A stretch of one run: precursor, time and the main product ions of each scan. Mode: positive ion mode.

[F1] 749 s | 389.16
> mass=66.98, height=24
> mass=116.55, height=3
> mass=124.01, height=17
> mass=168.50, height=27
> mass=174.03, height=27
> mass=176.41, height=22
> mass=182.04, height=22
> mass=188.94, height=26
> mass=203.99, height=31
> mass=217.01, height=11
> mass=225.60, height=30
> mass=228.04, height=17
> mass=247.11, height=24
> mass=252.99, height=26
> mass=296.28, height=31
> mass=298.53, height=20
> mass=307.12, height=24
> mass=321.09, height=36
> mass=329.06, height=23
> mass=352.67, height=27
> mass=373.16, height=16
> mass=386.19, height=31
> mass=386.80, height=22
> mass=387.14, height=28
> mass=389.15, height=100
> mass=389.21, height=57

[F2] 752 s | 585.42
> mass=118.99, height=13
> mass=123.01, height=12
> mass=158.93, height=23
> mass=158.95, height=12
> mass=174.91, height=13
> mass=175.91, height=13
> mass=226.90, height=36
> mass=248.86, height=13
> mass=292.10, height=12
> mass=298.20, height=15
> mass=298.25, height=14
> mass=459.22, height=13
> mass=473.08, height=12
> mass=474.99, height=12
> mass=518.37, height=14
> mass=518.42, height=17
> mass=550.71, height=17
> mass=557.67, height=22
> mass=577.86, height=12
> mass=582.12, height=12
> mass=583.27, height=18
> mass=583.33, height=12
> mass=583.41, height=17
> mass=583.75, height=14
> mass=585.22, height=13
> mass=585.35, height=12
> mass=585.42, height=100
> mass=585.49, height=15

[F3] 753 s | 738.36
> mass=72.14, height=39
> mass=127.90, height=33
> mass=135.08, height=31
> mass=158.93, height=51
> mass=163.97, height=51
> mass=184.03, height=66
> mass=185.03, height=37
> mass=226.89, height=100
> mass=260.87, height=34
> mass=294.88, height=39
> mass=329.16, height=44
> mass=358.17, height=31
> mass=358.93, height=34
> mass=362.84, height=92
> mass=369.10, height=34
> mass=403.06, height=34
> mass=430.81, height=56
> mass=454.22, height=36
> mass=535.36, height=33
> mass=557.69, height=30
> mass=599.40, height=31
> mass=603.34, height=35
> mass=695.34, height=45
> mass=697.33, height=41
> mass=705.28, height=31
> mass=735.33, height=35
> mass=736.32, height=31
> mass=738.55, height=37

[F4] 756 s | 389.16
> mass=170.92, height=21
> mass=178.94, height=5
> mass=188.93, height=16
> mass=207.04, height=10
> mass=221.06, height=19
> mass=229.05, height=16
> mass=231.58, height=12
> mass=236.10, height=8
> mass=251.12, height=4
> mass=252.06, height=9
> mass=255.00, height=14
> mass=274.04, height=14
> mass=303.13, height=18
> mass=324.05, height=5
> mass=329.08, height=17
> mass=331.15, height=16
> mass=333.05, height=11
> mass=333.10, height=15
> mass=340.66, height=17
> mass=341.10, height=15
> mass=350.72, height=15
> mass=386.99, height=17
> mass=387.12, height=16
> mass=388.93, height=10
> mass=389.06, height=11
> mass=389.15, height=100
> mass=389.22, height=29
> mass=389.31, height=3

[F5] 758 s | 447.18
> mass=84.32, height=26
> mass=97.56, height=28
> mass=107.07, height=28
> mass=107.94, height=25
> mass=157.02, height=20
> mass=158.93, height=47
> mass=178.95, height=43
> mass=188.94, height=27
> mass=217.12, height=31
> mass=221.06, height=19
> mass=226.90, height=20
> mass=235.04, height=22
> mass=250.12, height=27
> mass=275.10, height=20
> mass=305.38, height=21
> mass=319.14, height=20
> mass=357.15, height=20
> mass=375.24, height=22
> mass=389.16, height=23
> mass=399.14, height=26
> mass=401.21, height=23
> mass=424.98, height=19
> mass=445.16, height=20
> mass=445.19, height=38
> mass=447.12, height=33
> mass=447.19, height=100
> mass=447.24, height=24
> mass=447.25, height=27

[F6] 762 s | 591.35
> mass=139.13, height=13
> mass=191.13, height=14
> mass=216.87, height=15
> mass=226.90, height=15
> mass=236.68, height=12
> mass=237.07, height=15
> mass=305.19, height=13
> mass=335.18, height=14
> mass=352.94, height=16
> mass=369.32, height=16
> mass=403.14, height=12
> mass=403.20, height=12
> mass=438.68, height=15
> mass=463.18, height=17
> mass=469.21, height=14
> mass=478.39, height=15
> mass=489.20, height=18
> mass=507.17, height=13
> mass=525.31, height=14
> mass=529.26, height=13
> mass=539.73, height=14
> mass=584.23, height=14
> mass=588.33, height=13
> mass=589.14, height=14
> mass=589.37, height=16
> mass=591.25, height=14
> mass=591.35, height=100
> mass=591.73, height=16

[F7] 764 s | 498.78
> mass=58.64, height=13
> mass=70.47, height=15
> mass=79.14, height=11
> mass=123.06, height=9
> mass=131.51, height=11
> mass=158.93, height=100
> mass=159.93, height=12
> mass=160.93, height=10
> mass=177.40, height=9
> mass=190.99, height=10
> mass=198.08, height=12
> mass=217.00, height=10
> mass=226.90, height=84
> mass=226.93, height=12
> mass=227.90, height=10
> mass=228.91, height=9
> mass=233.06, height=13
> mass=299.84, height=9
> mass=317.22, height=10
> mass=363.16, height=9
> mass=427.12, height=9
> mass=429.20, height=10
> mass=439.08, height=12
> mass=443.24, height=10
> mass=453.60, height=12
> mass=496.21, height=16
> mass=496.26, height=13
> mass=496.71, height=10

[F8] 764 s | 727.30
> mass=119.93, height=12
> mass=158.92, height=11
> mass=195.05, height=10
> mass=198.93, height=10
> mass=226.89, height=10
> mass=298.85, height=13
> mass=360.19, height=12
> mass=361.19, height=12
> mass=365.16, height=11
> mass=383.26, height=10
> mass=434.77, height=15
> mass=501.24, height=12
> mass=526.10, height=13
> mass=556.89, height=11
> mass=591.08, height=10
> mass=591.35, height=100
> mass=592.10, height=11
> mass=592.36, height=53
> mass=593.40, height=10
> mass=615.41, height=11
> mass=639.33, height=11
> mass=661.41, height=14
> mass=685.27, height=82
> mass=685.39, height=11
> mass=686.27, height=35
> mass=687.28, height=13
> mass=725.30, height=14
> mass=725.56, height=12

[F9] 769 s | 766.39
> mass=94.41, height=7
> mass=94.76, height=6
> mass=158.93, height=9
> mass=163.98, height=6
> mass=170.52, height=7
> mass=183.42, height=6
> mass=184.03, height=100
> mass=209.85, height=7
> mass=226.90, height=45
> mass=227.91, height=6
> mass=265.24, height=6
> mass=265.89, height=6
> mass=333.12, height=6
> mass=335.12, height=6
> mass=354.80, height=7
> mass=362.84, height=25
> mass=364.86, height=6
> mass=406.22, height=6
> mass=425.04, height=7
> mass=430.80, height=6
> mass=629.43, height=6
> mass=725.62, height=6
> mass=735.44, height=6
> mass=762.40, height=6
> mass=763.41, height=9
> mass=763.48, height=9
> mass=764.43, height=8
> mass=766.39, height=9

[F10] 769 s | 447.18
> mass=75.33, height=26
> mass=101.49, height=24
> mass=158.93, height=30
> mass=174.89, height=55
> mass=175.00, height=27
> mass=176.02, height=31
> mass=188.93, height=26
> mass=190.05, height=24
> mass=193.03, height=34
> mass=219.06, height=30
> mass=246.50, height=24
> mass=258.97, height=44
> mass=275.08, height=30
> mass=281.77, height=26
> mass=317.19, height=33
> mass=318.16, height=27
> mass=350.71, height=34
> mass=365.10, height=25
> mass=375.10, height=24
> mass=385.25, height=24
> mass=389.14, height=23
> mass=389.21, height=27
> mass=399.13, height=47
> mass=413.61, height=24
> mass=445.18, height=25
> mass=445.26, height=29
> mass=447.18, height=100
> mass=447.22, height=24

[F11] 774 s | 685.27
> mass=121.07, height=19
> mass=133.05, height=13
> mass=149.06, height=17
> mass=174.85, height=13
> mass=183.17, height=18
> mass=226.90, height=21
> mass=227.90, height=14
> mass=281.11, height=14
> mass=282.42, height=13
> mass=298.85, height=13
> mass=300.93, height=15
> mass=325.20, height=16
> mass=330.82, height=13
> mass=343.07, height=13
> mass=349.20, height=15
> mass=378.17, height=18
> mass=378.21, height=20
> mass=474.94, height=14
> mass=498.12, height=14
> mass=516.21, height=15
> mass=618.42, height=14
> mass=621.22, height=15
> mass=627.20, height=14
> mass=683.33, height=13
> mass=683.44, height=43
> mass=685.28, height=100
> mass=685.36, height=33
> mass=685.41, height=20

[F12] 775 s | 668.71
> mass=136.35, height=22
> mass=154.02, height=25
> mass=158.92, height=23
> mass=174.90, height=26
> mass=226.89, height=100
> mass=233.06, height=23
> mass=235.08, height=28
> mass=240.96, height=26
> mass=253.04, height=26
> mass=277.10, height=25
> mass=283.20, height=23
> mass=311.22, height=26
> mass=336.83, height=23
> mass=362.84, height=32
> mass=368.83, height=23
> mass=396.86, height=24
> mass=397.13, height=23
> mass=409.65, height=29
> mass=430.80, height=30
> mass=430.84, height=25
> mass=495.11, height=30
> mass=517.29, height=27
> mass=547.75, height=27
> mass=551.21, height=23
> mass=566.76, height=23
> mass=576.30, height=32
> mass=647.61, height=27
> mass=668.46, height=25

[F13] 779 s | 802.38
> mass=91.84, height=16
> mass=137.08, height=20
> mass=158.93, height=24
> mass=184.03, height=27
> mass=210.09, height=19
> mass=226.90, height=100
> mass=251.10, height=20
> mass=259.09, height=17
> mass=265.12, height=16
> mass=291.16, height=18
> mass=319.16, height=17
> mass=362.84, height=28
> mass=371.29, height=16
> mass=381.19, height=15
> mass=431.28, height=17
> mass=447.27, height=16
> mass=460.51, height=15
> mass=498.78, height=21
> mass=620.37, height=19
> mass=634.73, height=17
> mass=699.55, height=15
> mass=700.49, height=21
> mass=734.33, height=24
> mass=741.32, height=16
> mass=798.42, height=16
> mass=799.52, height=20
> mass=800.53, height=16
> mass=802.39, height=37

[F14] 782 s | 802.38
> mass=145.06, height=39
> mass=146.97, height=34
> mass=158.92, height=61
> mass=184.03, height=62
> mass=226.89, height=100
> mass=231.03, height=34
> mass=242.87, height=35
> mass=248.13, height=36
> mass=279.13, height=46
> mass=345.01, height=36
> mass=362.85, height=72
> mass=378.23, height=39
> mass=379.60, height=36
> mass=429.29, height=44
> mass=430.81, height=70
> mass=492.71, height=36
> mass=498.77, height=45
> mass=503.34, height=40
> mass=563.22, height=52
> mass=618.30, height=51
> mass=619.36, height=45
> mass=671.25, height=37
> mass=737.33, height=50
> mass=743.32, height=78
> mass=800.33, height=36
> mass=800.52, height=52
> mass=802.36, height=71
> mass=802.43, height=40

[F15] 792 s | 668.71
> mass=85.94, height=11
> mass=97.11, height=11
> mass=101.08, height=11
> mass=126.94, height=10
> mass=130.63, height=11
> mass=158.93, height=24
> mass=176.90, height=13
> mass=203.37, height=13
> mass=204.15, height=9
> mass=226.90, height=100
> mass=226.94, height=14
> mass=227.90, height=13
> mass=230.80, height=9
> mass=230.87, height=13
> mass=236.37, height=11
> mass=242.87, height=11
> mass=294.87, height=20
> mass=362.84, height=35
> mass=430.82, height=36
> mass=498.78, height=18
> mass=502.07, height=15
> mass=566.75, height=23
> mass=567.77, height=10
> mass=576.19, height=9
> mass=598.31, height=12
> mass=634.72, height=20
> mass=660.65, height=10
> mass=666.55, height=12

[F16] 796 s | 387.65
> mass=109.17, height=22
> mass=110.54, height=21
> mass=139.47, height=24
> mass=162.97, height=25
> mass=198.89, height=20
> mass=210.51, height=21
> mass=214.87, height=42
> mass=215.87, height=21
> mass=226.36, height=22
> mass=232.87, height=48
> mass=243.05, height=20
> mass=250.88, height=22
> mass=250.91, height=19
> mass=267.10, height=43
> mass=269.81, height=20
> mass=280.59, height=23
> mass=285.10, height=33
> mass=303.11, height=30
> mass=304.11, height=20
> mass=305.12, height=24
> mass=327.32, height=20
> mass=341.10, height=100
> mass=343.10, height=19
> mass=365.18, height=50
> mass=365.67, height=21
> mass=378.67, height=20
> mass=385.10, height=19
> mass=385.67, height=20

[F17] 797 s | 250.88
> mass=54.98, height=32
> mass=100.95, height=36
> mass=109.08, height=34
> mass=120.92, height=31
> mass=130.86, height=39
> mass=134.91, height=48
> mass=140.88, height=100
> mass=142.88, height=30
> mass=145.86, height=31
> mass=154.97, height=33
> mass=157.85, height=40
> mass=158.89, height=56
> mass=158.94, height=23
> mass=159.04, height=31
> mass=164.88, height=31
> mass=172.06, height=27
> mass=192.93, height=28
> mass=194.90, height=31
> mass=197.99, height=34
> mass=200.72, height=42
> mass=208.67, height=31
> mass=208.83, height=32
> mass=210.87, height=28
> mass=211.02, height=35
> mass=212.86, height=24
> mass=212.91, height=25
> mass=233.39, height=39
> mass=247.97, height=44

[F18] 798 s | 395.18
> mass=79.07, height=53
> mass=83.51, height=46
> mass=150.50, height=48
> mass=159.00, height=50
> mass=162.05, height=50
> mass=184.03, height=46
> mass=198.90, height=57
> mass=221.97, height=56
> mass=232.57, height=45
> mass=237.06, height=60
> mass=247.08, height=49
> mass=262.09, height=50
> mass=266.77, height=50
> mass=276.09, height=46
> mass=284.59, height=48
> mass=285.11, height=84
> mass=290.08, height=49
> mass=310.23, height=46
> mass=319.09, height=52
> mass=326.14, height=50
> mass=326.78, height=47
> mass=327.15, height=51
> mass=335.15, height=51
> mass=341.09, height=64
> mass=366.78, height=50
> mass=386.17, height=100
> mass=393.13, height=75
> mass=393.17, height=54

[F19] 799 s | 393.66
> mass=148.99, height=79
> mass=173.28, height=72
> mass=181.11, height=74
> mass=231.79, height=69
> mass=244.31, height=72
> mass=253.60, height=86
> mass=254.09, height=90
> mass=256.86, height=81
> mass=259.59, height=69
> mass=261.09, height=81
> mass=268.08, height=71
> mass=285.80, height=71
> mass=289.09, height=74
> mass=302.27, height=71
> mass=303.11, height=100
> mass=319.81, height=82
> mass=328.84, height=78
> mass=331.82, height=75
> mass=333.34, height=81
> mass=337.75, height=82
> mass=338.12, height=69
> mass=340.32, height=78
> mass=343.12, height=71
> mass=344.10, height=99
> mass=356.60, height=75
> mass=372.24, height=74
> mass=380.46, height=79
> mass=381.05, height=74

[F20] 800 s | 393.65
> mass=148.99, height=100
> mass=181.08, height=62
> mass=231.59, height=65
> mass=236.58, height=54
> mass=237.58, height=58
> mass=245.57, height=62
> mass=247.96, height=66
> mass=252.09, height=59
> mass=252.14, height=57
> mass=252.59, height=66
> mass=254.59, height=62
> mass=256.07, height=53
> mass=257.92, height=56
> mass=275.79, height=58
> mass=276.10, height=62
> mass=277.87, height=75
> mass=294.80, height=54
> mass=295.14, height=53
> mass=298.10, height=54
> mass=301.32, height=54
> mass=303.12, height=60
> mass=310.82, height=56
> mass=319.11, height=53
> mass=340.14, height=56
> mass=343.11, height=55
> mass=380.25, height=55
> mass=382.68, height=63
> mass=386.17, height=79

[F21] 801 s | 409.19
> mass=58.47, height=45
> mass=104.08, height=48
> mass=105.09, height=37
> mass=184.03, height=57
> mass=192.10, height=37
> mass=232.87, height=35
> mass=252.58, height=43
> mass=253.59, height=39
> mass=254.57, height=36
> mass=254.60, height=38
> mass=266.71, height=35
> mass=267.69, height=37
> mass=286.60, height=36
> mass=303.11, height=49
> mass=308.08, height=36
> mass=328.81, height=52
> mass=341.10, height=100
> mass=342.11, height=56
> mass=343.12, height=70
> mass=343.86, height=37
> mass=353.74, height=39
> mass=357.06, height=39
> mass=358.06, height=48
> mass=381.19, height=41
> mass=386.19, height=43
> mass=390.18, height=59
> mass=394.69, height=37
> mass=409.18, height=53

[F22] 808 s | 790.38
> mass=90.95, height=29
> mass=99.63, height=20
> mass=104.08, height=27
> mass=184.03, height=100
> mass=206.00, height=18
> mass=312.79, height=17
> mass=446.75, height=25
> mass=570.57, height=17
> mass=590.63, height=24
> mass=593.61, height=25
> mass=604.34, height=22
> mass=605.33, height=24
> mass=638.56, height=26
> mass=644.04, height=21
> mass=676.59, height=17
> mass=687.57, height=24
> mass=689.00, height=21
> mass=695.48, height=23
> mass=700.28, height=24
> mass=707.38, height=20
> mass=710.91, height=26
> mass=729.28, height=29
> mass=729.32, height=30
> mass=730.28, height=24
> mass=731.32, height=23
> mass=733.33, height=23
> mass=788.36, height=39
> mass=790.38, height=28

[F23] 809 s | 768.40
> mass=57.37, height=13
> mass=63.61, height=8
> mass=75.75, height=11
> mass=78.52, height=10
> mass=94.52, height=9
> mass=98.97, height=11
> mass=102.10, height=12
> mass=183.94, height=9
> mass=184.03, height=100
> mass=185.03, height=22
> mass=207.96, height=10
> mass=226.89, height=10
> mass=391.18, height=10
> mass=483.25, height=8
> mass=522.67, height=11
> mass=557.97, height=15
> mass=564.40, height=7
> mass=581.76, height=12
> mass=582.37, height=11
> mass=637.70, height=8
> mass=644.54, height=9
> mass=715.46, height=9
> mass=764.37, height=9
> mass=765.44, height=8
> mass=766.37, height=25
> mass=766.42, height=10
> mass=768.30, height=8
> mass=768.38, height=16

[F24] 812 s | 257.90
> mass=50.94, height=28
> mass=76.61, height=19
> mass=95.34, height=29
> mass=97.54, height=26
> mass=114.99, height=24
> mass=118.90, height=24
> mass=134.91, height=23
> mass=135.02, height=28
> mass=140.89, height=19
> mass=152.49, height=26
> mass=153.00, height=23
> mass=158.89, height=21
> mass=176.17, height=21
> mass=180.88, height=38
> mass=182.89, height=25
> mass=190.91, height=26
> mass=198.89, height=29
> mass=199.88, height=21
> mass=200.88, height=24
> mass=202.88, height=26
> mass=210.87, height=20
> mass=216.88, height=47
> mass=218.89, height=26
> mass=222.83, height=31
> mass=234.89, height=100
> mass=235.88, height=34
> mass=236.90, height=38
> mass=252.90, height=19

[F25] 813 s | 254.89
> mass=90.63, height=47
> mass=97.01, height=41
> mass=101.93, height=32
> mass=105.05, height=50
> mass=112.90, height=29
> mass=121.19, height=31
> mass=122.06, height=35
> mass=128.00, height=46
> mass=138.93, height=39
> mass=143.91, height=43
> mass=148.91, height=46
> mass=150.92, height=28
> mass=159.01, height=34
> mass=159.93, height=49
> mass=167.86, height=44
> mass=183.87, height=30
> mass=184.91, height=36
> mass=193.86, height=29
> mass=198.86, height=36
> mass=198.89, height=100
> mass=200.88, height=37
> mass=208.88, height=37
> mass=212.87, height=30
> mass=216.88, height=31
> mass=234.89, height=88
> mass=236.89, height=33
> mass=249.88, height=43
> mass=252.89, height=39

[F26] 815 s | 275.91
> mass=67.24, height=30
> mass=71.53, height=23
> mass=88.84, height=27
> mass=116.90, height=18
> mass=134.91, height=23
> mass=164.88, height=28
> mass=165.86, height=28
> mass=169.27, height=27
> mass=178.25, height=31
> mass=178.96, height=21
> mass=180.87, height=25
> mass=184.92, height=20
> mass=194.86, height=21
> mass=195.86, height=21
> mass=198.88, height=60
> mass=200.88, height=22
> mass=201.18, height=18
> mass=201.87, height=33
> mass=210.90, height=18
> mass=211.82, height=29
> mass=216.89, height=60
> mass=218.88, height=19
> mass=223.90, height=23
> mass=234.89, height=100
> mass=235.89, height=25
> mass=236.89, height=24
> mass=252.91, height=20
> mass=256.88, height=20

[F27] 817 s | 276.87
> mass=47.16, height=23
> mass=131.94, height=26
> mass=146.98, height=23
> mass=162.89, height=29
> mass=163.54, height=29
> mass=170.06, height=23
> mass=173.89, height=25
> mass=181.05, height=22
> mass=183.87, height=23
> mass=183.89, height=23
> mass=198.88, height=49
> mass=199.88, height=23
> mass=201.88, height=40
> mass=211.95, height=23
> mass=212.86, height=23
> mass=214.87, height=25
> mass=216.89, height=66
> mass=218.91, height=25
> mass=219.88, height=34
> mass=228.88, height=22
> mass=234.90, height=100
> mass=236.89, height=22
> mass=237.89, height=26
> mass=245.16, height=23
> mass=252.83, height=24
> mass=257.90, height=22
> mass=264.37, height=24
> mass=274.21, height=22

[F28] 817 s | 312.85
> mass=120.93, height=51
> mass=170.92, height=41
> mass=189.44, height=55
> mass=191.87, height=49
> mass=208.87, height=39
> mass=214.85, height=44
> mass=217.87, height=39
> mass=229.83, height=53
> mass=232.85, height=38
> mass=234.89, height=46
> mass=245.85, height=39
> mass=246.92, height=40
> mass=248.85, height=70
> mass=250.90, height=47
> mass=255.82, height=48
> mass=256.81, height=47
> mass=261.31, height=56
> mass=273.82, height=39
> mass=276.83, height=38
> mass=276.89, height=44
> mass=277.84, height=53
> mass=283.46, height=46
> mass=288.86, height=100
> mass=289.33, height=65
> mass=292.83, height=68
> mass=295.86, height=52
> mass=299.84, height=51
> mass=308.84, height=60

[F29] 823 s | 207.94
> mass=80.90, height=29
> mass=86.93, height=42
> mass=100.62, height=4
> mass=104.93, height=71
> mass=107.06, height=32
> mass=115.94, height=27
> mass=119.07, height=31
> mass=120.92, height=100
> mass=121.23, height=4
> mass=122.92, height=20
> mass=123.98, height=48
> mass=126.22, height=11
> mass=138.92, height=11
> mass=140.92, height=25
> mass=156.93, height=34
> mass=158.93, height=30
> mass=160.87, height=74
> mass=162.61, height=9
> mass=164.93, height=31
> mass=166.93, height=73
> mass=168.07, height=15
> mass=174.94, height=69
> mass=176.95, height=43
> mass=178.88, height=24
> mass=179.91, height=5
> mass=184.93, height=39
> mass=192.91, height=47
> mass=194.86, height=37

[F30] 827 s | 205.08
> mass=101.93, height=55
> mass=104.04, height=48
> mass=109.98, height=40
> mass=110.94, height=40
> mass=120.92, height=88
> mass=124.72, height=34
> mass=131.05, height=24
> mass=134.91, height=48
> mass=134.99, height=40
> mass=138.94, height=45
> mass=145.30, height=38
> mass=154.90, height=35
> mass=154.92, height=40
> mass=156.94, height=100
> mass=174.91, height=60
> mass=174.94, height=51
> mass=176.88, height=39
> mass=182.90, height=51
> mass=194.86, height=47
> mass=196.90, height=48
> mass=198.90, height=15

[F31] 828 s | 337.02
> mass=81.57, height=36
> mass=88.40, height=31
> mass=129.79, height=44
> mass=148.07, height=31
> mass=166.93, height=37
> mass=170.93, height=38
> mass=181.68, height=72
> mass=219.02, height=36
> mass=224.07, height=29
> mass=245.82, height=52
> mass=250.89, height=39
> mass=253.32, height=38
> mass=258.83, height=100
> mass=258.88, height=40
> mass=260.86, height=35
> mass=261.83, height=30
> mass=263.88, height=32
> mass=272.82, height=36
> mass=276.84, height=38
> mass=276.88, height=46
> mass=277.84, height=35
> mass=278.76, height=37
> mass=279.83, height=37
> mass=292.78, height=47
> mass=294.84, height=65
> mass=296.84, height=67
> mass=296.89, height=33
> mass=301.85, height=43

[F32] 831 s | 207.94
> mass=87.94, height=26
> mass=103.94, height=42
> mass=104.94, height=30
> mass=116.94, height=28
> mass=120.93, height=100
> mass=121.22, height=20
> mass=122.92, height=48
> mass=123.30, height=14
> mass=125.92, height=49
> mass=136.69, height=34
> mass=138.93, height=88
> mass=138.95, height=51
> mass=138.97, height=18
> mass=140.93, height=41
> mass=146.87, height=27
> mass=150.92, height=43
> mass=156.94, height=72
> mass=158.94, height=73
> mass=161.00, height=20
> mass=174.95, height=37
> mass=175.45, height=61
> mass=176.94, height=30
> mass=184.86, height=44
> mass=184.93, height=53
> mass=186.89, height=38
> mass=187.96, height=29
> mass=194.94, height=33
> mass=203.28, height=13

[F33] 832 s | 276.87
> mass=73.29, height=15
> mass=130.99, height=14
> mass=152.92, height=15
> mass=164.88, height=17
> mass=165.97, height=17
> mass=167.06, height=17
> mass=170.93, height=15
> mass=195.86, height=17
> mass=198.89, height=24
> mass=199.38, height=16
> mass=213.87, height=26
> mass=214.87, height=16
> mass=215.86, height=14
> mass=216.89, height=34
> mass=217.89, height=28
> mass=223.96, height=17
> mass=229.88, height=14
> mass=231.88, height=17
> mass=234.90, height=100
> mass=235.89, height=16
> mass=236.90, height=17
> mass=239.03, height=14
> mass=243.84, height=14
> mass=251.85, height=15
> mass=257.21, height=16
> mass=257.90, height=23
> mass=274.21, height=15
> mass=275.21, height=33

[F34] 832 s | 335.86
> mass=92.51, height=29
> mass=133.05, height=34
> mass=145.91, height=35
> mass=162.01, height=35
> mass=164.88, height=35
> mass=186.98, height=35
> mass=213.88, height=32
> mass=225.84, height=32
> mass=240.90, height=28
> mass=252.34, height=30
> mass=258.83, height=29
> mass=259.83, height=41
> mass=269.86, height=33
> mass=270.88, height=33
> mass=273.99, height=29
> mass=274.83, height=27
> mass=276.84, height=37
> mass=277.84, height=38
> mass=278.84, height=35
> mass=288.18, height=27
> mass=294.85, height=100
> mass=296.80, height=41
> mass=298.31, height=40
> mass=310.89, height=39
> mass=312.85, height=36
> mass=312.88, height=31
> mass=317.87, height=29
> mass=331.82, height=28

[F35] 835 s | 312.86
> mass=111.10, height=29
> mass=121.11, height=28
> mass=149.02, height=28
> mass=169.96, height=31
> mass=187.47, height=37
> mass=188.98, height=33
> mass=212.88, height=37
> mass=216.04, height=31
> mass=216.32, height=36
> mass=224.85, height=30
> mass=227.83, height=30
> mass=228.83, height=28
> mass=237.81, height=29
> mass=249.35, height=41
> mass=250.88, height=29
> mass=251.84, height=32
> mass=254.40, height=35
> mass=258.84, height=32
> mass=259.84, height=35
> mass=260.87, height=45
> mass=267.37, height=46
> mass=276.84, height=68
> mass=277.85, height=38
> mass=278.84, height=36
> mass=283.88, height=55
> mass=294.85, height=100
> mass=296.85, height=42
> mass=308.82, height=31

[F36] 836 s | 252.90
> mass=72.49, height=24
> mass=105.91, height=23
> mass=117.90, height=20
> mass=126.19, height=20
> mass=132.87, height=18
> mass=134.98, height=19
> mass=138.93, height=22
> mass=149.21, height=24
> mass=150.87, height=19
> mass=164.42, height=20
> mass=164.88, height=19
> mass=165.87, height=22
> mass=176.87, height=27
> mass=184.43, height=23
> mass=190.89, height=18
> mass=191.89, height=27
> mass=198.87, height=52
> mass=199.89, height=24
> mass=200.90, height=27
> mass=216.88, height=40
> mass=219.01, height=21
> mass=219.87, height=20
> mass=223.35, height=19
> mass=232.88, height=19
> mass=234.89, height=100
> mass=235.89, height=32
> mass=236.90, height=19
> mass=252.89, height=19

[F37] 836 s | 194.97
> mass=75.93, height=48
> mass=101.82, height=43
> mass=103.99, height=36
> mass=109.44, height=48
> mass=111.97, height=39
> mass=120.42, height=45
> mass=121.04, height=55
> mass=130.98, height=10
> mass=134.91, height=38
> mass=135.01, height=23
> mass=136.02, height=50
> mass=138.92, height=31
> mass=141.94, height=43
> mass=144.93, height=42
> mass=152.95, height=50
> mass=154.91, height=37
> mass=156.93, height=100
> mass=158.93, height=39
> mass=166.99, height=44
> mass=169.03, height=34
> mass=171.92, height=11
> mass=172.90, height=47
> mass=173.90, height=45
> mass=174.90, height=29
> mass=174.93, height=20
> mass=174.93, height=40
> mass=174.94, height=51
> mass=192.95, height=39

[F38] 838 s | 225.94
> mass=46.31, height=44
> mass=59.35, height=40
> mass=77.26, height=32
> mass=101.92, height=31
> mass=104.94, height=73
> mass=114.43, height=40
> mass=116.02, height=37
> mass=118.94, height=39
> mass=120.92, height=98
> mass=122.94, height=35
> mass=123.94, height=46
> mass=125.02, height=40
> mass=127.91, height=47
> mass=130.97, height=36
> mass=133.39, height=40
> mass=135.02, height=40
> mass=138.93, height=60
> mass=148.91, height=34
> mass=156.94, height=100
> mass=160.08, height=45
> mass=166.92, height=72
> mass=174.95, height=44
> mass=182.90, height=52
> mass=184.92, height=37
> mass=184.94, height=32
> mass=185.93, height=41
> mass=194.85, height=44
> mass=195.82, height=54

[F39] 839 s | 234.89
> mass=70.64, height=48
> mass=115.97, height=40
> mass=123.42, height=44
> mass=130.97, height=39
> mass=132.93, height=49
> mass=143.91, height=50
> mass=147.39, height=47
> mass=155.88, height=50
> mass=156.94, height=96
> mass=161.92, height=43
> mass=168.94, height=44
> mass=170.97, height=50
> mass=176.06, height=51
> mass=176.94, height=50
> mass=180.87, height=39
> mass=181.41, height=41
> mass=183.87, height=40
> mass=187.89, height=38
> mass=190.40, height=37
> mass=198.88, height=40
> mass=201.90, height=42
> mass=212.91, height=67
> mass=212.98, height=37
> mass=213.86, height=37
> mass=216.88, height=78
> mass=216.92, height=62
> mass=218.88, height=44
> mass=234.89, height=100

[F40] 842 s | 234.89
> mass=50.15, height=57
> mass=73.33, height=49
> mass=84.80, height=40
> mass=103.81, height=47
> mass=111.94, height=44
> mass=124.95, height=55
> mass=138.93, height=96
> mass=143.93, height=48
> mass=150.94, height=47
> mass=151.10, height=49
> mass=153.42, height=45
> mass=156.93, height=43
> mass=158.95, height=46
> mass=165.86, height=45
> mass=166.92, height=87
> mass=168.89, height=53
> mass=168.93, height=45
> mass=172.87, height=49
> mass=177.86, height=44
> mass=179.88, height=48
> mass=182.86, height=40
> mass=183.90, height=42
> mass=185.88, height=42
> mass=186.89, height=51
> mass=193.90, height=40
> mass=218.91, height=42
> mass=234.90, height=100
> mass=235.05, height=43

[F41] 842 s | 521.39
> mass=204.97, height=35
> mass=263.85, height=34
> mass=312.90, height=29
> mass=339.40, height=32
> mass=348.89, height=26
> mass=368.78, height=32
> mass=389.74, height=32
> mass=392.31, height=34
> mass=403.40, height=41
> mass=406.38, height=31
> mass=442.38, height=100
> mass=442.74, height=47
> mass=446.69, height=37
> mass=449.87, height=32
> mass=451.39, height=97
> mass=457.69, height=42
> mass=458.69, height=35
> mass=458.73, height=27
> mass=460.39, height=36
> mass=460.73, height=35
> mass=465.71, height=32
> mass=470.26, height=32
> mass=479.66, height=38
> mass=498.38, height=40
> mass=498.87, height=42
> mass=507.36, height=28
> mass=507.39, height=94
> mass=508.39, height=29

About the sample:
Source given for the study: Bryozoans and Tunicates
Acquired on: maXis
Preparation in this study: Extracted with ethyl acetate and methanol; UPLC-MS/MS on a Bruker maXis qTOF.
Study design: Benthic interaction samples (mostly bryozoans and tunicates) were collected from ARMS plates in Moorea.
Method: UPLC-MS/MS qTOF maXis
Extract: ethyl acetate and methanol
Setting: ARMS plates, Moorea, Pacific Ocean
Project: Moorea Interactions 2014 UPLC-MS/MS qTOF Maxis
